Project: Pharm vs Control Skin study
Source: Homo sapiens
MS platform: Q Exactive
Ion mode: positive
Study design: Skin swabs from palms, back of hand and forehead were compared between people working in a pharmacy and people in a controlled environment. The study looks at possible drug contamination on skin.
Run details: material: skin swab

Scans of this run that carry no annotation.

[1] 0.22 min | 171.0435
56.965  8.4
73.029  9.9
85.028  4.4
88.953  27.5
98.975  9.5
101.007  9.5
102.022  5.9
104.013  4.5
106.963  4.2
110.013  30.4
116.986  5.3
119.018  54.6
120.033  8.8
128.023  100.0
130.017  15.1
137.029  28.7
140.002  5.3
148.027  17.4

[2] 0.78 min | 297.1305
83.050  6.4
85.009  6.6
279.134  13.6
297.129  100.0

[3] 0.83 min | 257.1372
88.050  4.4
89.059  6.4
90.063  8.1
95.049  6.5
99.044  12.2
109.065  6.5
111.081  9.2
123.080  6.5
137.059  6.1
143.997  6.0
151.075  5.7
186.168  6.9
189.773  5.0
193.086  7.6
221.118  5.8
239.090  7.0
239.126  7.9
257.136  100.0

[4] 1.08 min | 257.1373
95.049  12.3
95.086  6.7
98.984  15.2
99.044  11.5
109.065  7.1
111.044  9.6
121.065  6.0
123.080  5.6
133.065  6.6
157.124  6.7
179.071  7.4
239.128  12.4
257.136  100.0

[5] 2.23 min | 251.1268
85.029  6.2
93.070  8.3
95.049  10.0
99.044  8.6
107.086  6.8
119.086  6.0
123.081  8.2
125.060  7.3
133.102  6.9
135.081  8.6
145.101  9.4
173.096  11.0
175.076  9.2
187.112  9.5
191.107  9.0
219.102  8.4
233.118  11.3
251.126  100.0

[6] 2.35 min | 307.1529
69.034  5.9
85.029  9.6
91.891  9.0
95.049  8.1
97.029  7.1
99.045  20.4
103.040  8.1
105.070  7.1
109.066  11.5
121.040  11.9
121.973  6.4
123.081  7.2
153.091  9.9
156.988  6.3
161.096  6.6
208.143  12.9
289.144  11.7
307.154  100.0

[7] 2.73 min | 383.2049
81.070  5.4
95.049  6.7
99.044  14.6
101.060  6.6
111.081  6.9
123.043  5.9
123.080  6.8
147.080  5.1
149.097  5.4
150.038  4.9
155.072  5.9
165.091  8.6
167.070  11.1
195.101  5.5
347.185  5.4
365.196  8.6
383.206  100.0

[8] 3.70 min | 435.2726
81.070  51.9
93.070  43.9
109.065  46.8
111.081  34.5
121.065  60.1
123.081  42.4
125.096  69.1
137.058  38.5
149.060  93.1
153.091  46.1
155.107  50.4
163.076  36.4
165.055  34.8
167.071  100.0
177.055  56.9
181.050  70.4
181.086  63.8
209.081  93.3

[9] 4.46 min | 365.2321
57.070  5.8
67.055  7.2
81.070  8.8
85.065  7.0
91.892  13.2
95.049  7.1
99.081  8.7
105.070  6.4
121.064  6.6
135.081  6.0
140.063  6.5
151.112  10.0
155.107  7.3
159.117  5.6
171.117  6.3
189.129  7.0
347.224  6.6
365.231  100.0

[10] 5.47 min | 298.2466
57.070  53.9
71.086  89.1
81.070  30.8
87.011  25.2
141.127  40.6
142.131  46.5
158.191  100.0
186.222  79.8
202.845  25.3
